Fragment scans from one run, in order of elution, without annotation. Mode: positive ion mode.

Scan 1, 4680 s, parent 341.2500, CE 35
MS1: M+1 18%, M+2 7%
<peaks>
(247.227 | 3.2)
(323.306 | 100.0)
</peaks>

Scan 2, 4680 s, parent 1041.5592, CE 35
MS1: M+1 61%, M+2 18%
<peaks>
(584.301 | 50.2)
(647.239 | 20.9)
(763.456 | 55.8)
(773.605 | 25.4)
(779.676 | 100.0)
(981.566 | 17.8)
(1023.507 | 98.3)
</peaks>

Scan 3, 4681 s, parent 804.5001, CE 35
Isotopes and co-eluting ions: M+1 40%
<peaks>
(545.308 | 3.7)
(627.824 | 4.8)
(628.436 | 11.1)
(629.336 | 4.0)
(644.179 | 3.4)
(645.513 | 6.5)
(646.542 | 14.7)
(668.562 | 91.1)
(669.518 | 55.7)
(686.306 | 5.2)
(687.366 | 22.7)
(733.615 | 4.0)
(751.372 | 23.7)
(767.168 | 4.4)
(768.682 | 64.0)
(769.571 | 58.9)
(771.816 | 3.5)
(782.597 | 3.0)
(786.594 | 46.8)
(787.519 | 100.0)
(788.426 | 5.3)
</peaks>

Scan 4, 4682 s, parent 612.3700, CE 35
<peaks>
(313.091 | 3.2)
(354.186 | 4.3)
(401.094 | 3.1)
(552.817 | 5.3)
(595.286 | 100.0)
</peaks>

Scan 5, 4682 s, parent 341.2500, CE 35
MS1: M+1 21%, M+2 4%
<peaks>
(247.213 | 3.4)
(305.129 | 3.2)
(323.262 | 100.0)
</peaks>

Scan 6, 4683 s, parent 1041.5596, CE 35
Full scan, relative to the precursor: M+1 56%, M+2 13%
<peaks>
(469.462 | 100.0)
(667.994 | 89.3)
(726.434 | 84.2)
(830.467 | 63.0)
(835.118 | 42.9)
(997.848 | 97.7)
(1023.417 | 71.3)
</peaks>

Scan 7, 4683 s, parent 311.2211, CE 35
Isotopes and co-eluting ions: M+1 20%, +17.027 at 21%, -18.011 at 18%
<peaks>
(211.066 | 4.5)
(225.093 | 3.1)
(253.247 | 10.1)
(265.108 | 4.4)
(275.155 | 19.9)
(293.216 | 100.0)
</peaks>

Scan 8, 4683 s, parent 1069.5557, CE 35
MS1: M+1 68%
<peaks>
(594.149 | 100.0)
(742.146 | 19.8)
</peaks>

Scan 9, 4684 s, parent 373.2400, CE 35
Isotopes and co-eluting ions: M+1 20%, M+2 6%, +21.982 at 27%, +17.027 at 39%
<peaks>
(154.943 | 3.3)
(161.037 | 6.7)
(175.055 | 5.3)
(183.066 | 4.6)
(214.957 | 3.7)
(239.065 | 6.3)
(241.018 | 4.4)
(243.048 | 5.5)
(257.045 | 3.0)
(265.112 | 8.1)
(271.041 | 3.3)
(279.257 | 32.5)
(281.044 | 14.0)
(285.257 | 4.2)
(319.078 | 5.4)
(324.329 | 6.6)
(327.345 | 12.9)
(337.219 | 7.3)
(339.362 | 3.2)
(354.416 | 7.4)
(355.293 | 100.0)
(356.122 | 12.0)
</peaks>

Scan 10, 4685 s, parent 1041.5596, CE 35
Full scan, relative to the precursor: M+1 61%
<peaks>
(440.101 | 46.0)
(643.521 | 35.7)
(668.058 | 17.2)
(673.861 | 100.0)
(678.299 | 65.8)
(795.642 | 19.6)
(920.364 | 30.4)
(1003.600 | 24.9)
</peaks>

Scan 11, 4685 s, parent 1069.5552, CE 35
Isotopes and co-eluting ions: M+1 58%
<peaks>
(401.207 | 25.6)
(652.808 | 11.9)
(725.901 | 30.7)
(951.868 | 100.0)
(991.054 | 17.3)
(1023.878 | 40.0)
(1053.278 | 32.7)
</peaks>

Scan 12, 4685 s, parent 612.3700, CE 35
<peaks>
(312.867 | 4.6)
(595.216 | 100.0)
</peaks>

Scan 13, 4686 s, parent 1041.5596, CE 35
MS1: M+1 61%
<peaks>
(351.864 | 78.5)
(746.310 | 89.1)
(806.247 | 32.6)
(877.341 | 83.0)
(935.035 | 55.1)
(1010.262 | 59.9)
(1024.630 | 100.0)
</peaks>

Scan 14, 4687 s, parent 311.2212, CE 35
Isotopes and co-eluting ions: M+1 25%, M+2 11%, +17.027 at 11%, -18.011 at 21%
<peaks>
(197.127 | 4.3)
(224.980 | 3.2)
(253.187 | 8.1)
(275.175 | 18.2)
(293.156 | 100.0)
</peaks>

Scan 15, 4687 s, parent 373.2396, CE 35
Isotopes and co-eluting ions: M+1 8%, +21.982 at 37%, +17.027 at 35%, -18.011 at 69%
<peaks>
(160.960 | 6.0)
(183.191 | 5.3)
(188.773 | 5.7)
(191.121 | 8.3)
(197.029 | 12.6)
(211.094 | 4.3)
(223.260 | 3.4)
(238.996 | 3.3)
(241.137 | 5.0)
(243.135 | 16.7)
(271.206 | 4.0)
(279.328 | 22.9)
(283.317 | 3.9)
(299.054 | 5.8)
(311.323 | 3.7)
(313.052 | 10.3)
(317.350 | 3.9)
(337.239 | 7.7)
(354.788 | 33.8)
(355.403 | 100.0)
(356.185 | 4.2)
(371.334 | 4.6)
</peaks>

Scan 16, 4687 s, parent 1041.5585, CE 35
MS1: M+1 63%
<peaks>
(491.397 | 83.7)
(727.419 | 72.7)
(748.183 | 100.0)
(957.307 | 83.4)
(1024.485 | 36.3)
</peaks>

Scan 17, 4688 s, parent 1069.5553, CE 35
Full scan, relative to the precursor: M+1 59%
<peaks>
(354.715 | 23.0)
(424.186 | 20.1)
(581.673 | 27.5)
(797.970 | 20.1)
(812.570 | 71.8)
(848.516 | 17.2)
(908.922 | 81.0)
(910.358 | 33.2)
(1013.405 | 36.5)
(1034.446 | 58.6)
(1037.402 | 28.9)
(1043.320 | 100.0)
(1051.135 | 24.4)
(1057.940 | 28.1)
</peaks>

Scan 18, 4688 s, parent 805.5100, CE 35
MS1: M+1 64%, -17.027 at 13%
<peaks>
(545.192 | 3.2)
(546.437 | 9.2)
(627.431 | 7.1)
(628.547 | 43.7)
(629.465 | 21.7)
(646.527 | 10.4)
(647.469 | 21.3)
(650.907 | 3.8)
(668.383 | 47.5)
(669.334 | 55.7)
(687.108 | 9.0)
(733.475 | 7.8)
(751.568 | 31.8)
(759.617 | 4.5)
(768.439 | 26.3)
(769.484 | 100.0)
(771.740 | 5.1)
(786.315 | 40.9)
(787.439 | 99.3)
</peaks>

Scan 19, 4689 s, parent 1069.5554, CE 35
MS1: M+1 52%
<peaks>
(443.263 | 50.6)
(811.435 | 78.4)
(899.072 | 44.7)
(976.617 | 40.6)
(1014.334 | 23.2)
(1027.030 | 100.0)
</peaks>

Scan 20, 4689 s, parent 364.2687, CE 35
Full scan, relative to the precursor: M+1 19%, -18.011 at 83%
<peaks>
(116.887 | 7.4)
(121.141 | 6.2)
(130.964 | 12.8)
(132.909 | 5.4)
(134.914 | 22.9)
(147.100 | 6.4)
(153.033 | 12.8)
(155.107 | 13.3)
(157.149 | 9.1)
(163.101 | 8.5)
(175.068 | 11.0)
(219.947 | 7.5)
(258.225 | 14.9)
(264.050 | 5.0)
(270.111 | 8.0)
(294.999 | 21.0)
(297.219 | 6.0)
(308.708 | 5.7)
(311.164 | 15.2)
(320.290 | 7.6)
(323.082 | 12.5)
(329.204 | 5.2)
(332.870 | 6.7)
(336.103 | 22.7)
(341.873 | 7.9)
(346.076 | 100.0)
(346.948 | 59.5)
(354.718 | 8.9)
</peaks>

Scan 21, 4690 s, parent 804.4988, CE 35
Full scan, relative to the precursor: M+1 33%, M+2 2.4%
<peaks>
(369.025 | 4.0)
(627.835 | 3.7)
(628.511 | 22.1)
(629.425 | 27.7)
(646.964 | 14.7)
(668.574 | 16.3)
(669.509 | 28.2)
(686.559 | 3.4)
(707.452 | 3.4)
(750.597 | 8.4)
(751.649 | 11.4)
(761.533 | 3.9)
(768.291 | 11.7)
(769.550 | 51.3)
(786.811 | 31.2)
(787.577 | 100.0)
</peaks>

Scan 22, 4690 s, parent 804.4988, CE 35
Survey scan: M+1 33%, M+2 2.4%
<peaks>
(253.114 | 3.6)
(277.200 | 4.1)
(351.347 | 3.7)
(539.404 | 6.1)
(613.136 | 3.1)
(629.474 | 16.7)
(630.435 | 10.8)
(646.407 | 8.9)
(647.465 | 26.6)
(648.343 | 3.9)
(669.476 | 33.1)
(670.586 | 52.5)
(673.710 | 7.1)
(683.782 | 16.4)
(686.234 | 6.3)
(705.491 | 9.2)
(709.022 | 7.0)
(751.450 | 4.7)
(752.500 | 6.2)
(757.312 | 7.4)
(769.416 | 20.9)
(770.480 | 100.0)
(787.319 | 38.3)
(788.548 | 60.0)
(792.859 | 8.4)
</peaks>

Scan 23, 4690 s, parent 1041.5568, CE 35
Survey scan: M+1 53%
<peaks>
(670.875 | 100.0)
(1006.976 | 41.1)
</peaks>

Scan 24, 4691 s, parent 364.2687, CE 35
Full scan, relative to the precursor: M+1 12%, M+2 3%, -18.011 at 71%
<peaks>
(108.955 | 7.8)
(110.989 | 6.9)
(126.886 | 8.7)
(129.059 | 8.8)
(141.094 | 8.4)
(144.968 | 8.6)
(149.185 | 21.4)
(155.079 | 14.5)
(156.840 | 6.8)
(159.168 | 13.5)
(165.064 | 11.0)
(172.999 | 7.0)
(177.052 | 6.5)
(185.115 | 10.3)
(200.891 | 7.9)
(203.096 | 18.6)
(210.943 | 13.7)
(233.119 | 8.8)
(257.107 | 7.9)
(293.753 | 15.5)
(295.345 | 21.3)
(303.765 | 14.6)
(312.664 | 6.6)
(315.133 | 6.9)
(326.186 | 12.3)
(328.225 | 25.2)
(346.015 | 100.0)
(346.800 | 6.3)
</peaks>

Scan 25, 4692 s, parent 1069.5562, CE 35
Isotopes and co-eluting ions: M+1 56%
<peaks>
(547.766 | 27.0)
(577.051 | 67.8)
(724.127 | 28.7)
(737.358 | 20.8)
(738.783 | 19.8)
(794.334 | 78.5)
(801.978 | 34.8)
(923.428 | 15.8)
(932.971 | 22.5)
(972.860 | 47.5)
(989.282 | 34.8)
(1031.176 | 22.3)
(1051.367 | 100.0)
(1055.163 | 49.6)
</peaks>

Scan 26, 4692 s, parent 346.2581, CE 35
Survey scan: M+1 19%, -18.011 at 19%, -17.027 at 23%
<peaks>
(108.910 | 3.7)
(133.005 | 6.8)
(151.192 | 4.0)
(155.026 | 3.3)
(163.091 | 8.0)
(165.024 | 8.1)
(195.200 | 5.1)
(198.966 | 6.2)
(211.143 | 9.0)
(217.253 | 8.1)
(221.052 | 4.2)
(229.124 | 6.4)
(233.049 | 7.7)
(239.250 | 13.4)
(251.225 | 7.5)
(253.265 | 9.1)
(266.968 | 9.1)
(268.909 | 3.2)
(275.296 | 46.3)
(283.200 | 7.6)
(293.319 | 8.7)
(297.052 | 5.9)
(306.269 | 3.5)
(311.181 | 5.3)
(315.366 | 10.1)
(316.768 | 6.2)
(328.075 | 100.0)
(329.003 | 21.2)
</peaks>

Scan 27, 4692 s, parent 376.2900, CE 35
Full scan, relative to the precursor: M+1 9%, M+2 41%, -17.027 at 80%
<peaks>
(108.948 | 5.6)
(181.147 | 6.7)
(197.237 | 4.7)
(201.237 | 6.7)
(230.035 | 4.1)
(251.155 | 10.2)
(265.162 | 6.0)
(269.045 | 6.4)
(281.098 | 7.1)
(285.301 | 34.1)
(290.020 | 4.1)
(309.179 | 5.6)
(312.981 | 18.0)
(314.299 | 15.0)
(320.246 | 6.0)
(325.111 | 7.6)
(327.182 | 13.5)
(330.986 | 8.5)
(335.232 | 4.5)
(338.115 | 9.1)
(341.223 | 100.0)
(345.051 | 6.7)
(354.432 | 14.0)
(355.775 | 13.6)
(356.923 | 12.2)
(358.273 | 45.4)
(359.185 | 73.3)
</peaks>

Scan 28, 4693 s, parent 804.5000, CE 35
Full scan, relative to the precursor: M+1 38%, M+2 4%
<peaks>
(273.225 | 6.2)
(507.491 | 8.7)
(546.164 | 12.0)
(589.515 | 7.2)
(611.445 | 4.3)
(628.323 | 13.5)
(629.401 | 31.3)
(630.449 | 11.0)
(645.327 | 6.8)
(646.469 | 35.0)
(647.546 | 42.1)
(648.543 | 19.0)
(665.412 | 3.5)
(668.483 | 39.1)
(669.467 | 40.9)
(670.335 | 55.9)
(687.232 | 16.6)
(717.783 | 4.6)
(718.834 | 4.1)
(724.470 | 5.2)
(734.481 | 3.9)
(743.693 | 4.2)
(751.533 | 13.8)
(752.287 | 32.1)
(769.296 | 55.0)
(770.396 | 100.0)
(787.295 | 62.2)
(788.332 | 92.4)
</peaks>

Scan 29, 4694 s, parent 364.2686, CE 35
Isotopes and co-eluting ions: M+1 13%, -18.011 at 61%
<peaks>
(108.898 | 8.4)
(116.988 | 11.1)
(123.043 | 16.7)
(124.931 | 10.3)
(126.903 | 9.5)
(135.169 | 14.6)
(137.040 | 21.6)
(140.852 | 9.0)
(155.036 | 20.2)
(169.072 | 24.2)
(191.048 | 14.5)
(203.255 | 14.8)
(205.262 | 21.2)
(223.263 | 21.8)
(243.162 | 17.0)
(260.086 | 12.5)
(275.182 | 10.5)
(277.316 | 23.3)
(287.179 | 14.4)
(301.183 | 10.5)
(302.719 | 9.2)
(311.193 | 12.8)
(323.262 | 14.8)
(329.217 | 35.9)
(336.794 | 14.4)
(346.121 | 100.0)
(346.817 | 22.4)
(355.374 | 23.9)
</peaks>

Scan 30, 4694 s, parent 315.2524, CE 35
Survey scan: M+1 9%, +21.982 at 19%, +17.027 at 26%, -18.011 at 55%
<peaks>
(187.170 | 4.4)
(279.267 | 38.4)
(297.233 | 100.0)
</peaks>

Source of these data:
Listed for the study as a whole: food metagenome, blank sample
Acquired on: LTQ-FT (Thermo Fisher Scientific)
Sample: food: Tofu; organism: food metagenome
Data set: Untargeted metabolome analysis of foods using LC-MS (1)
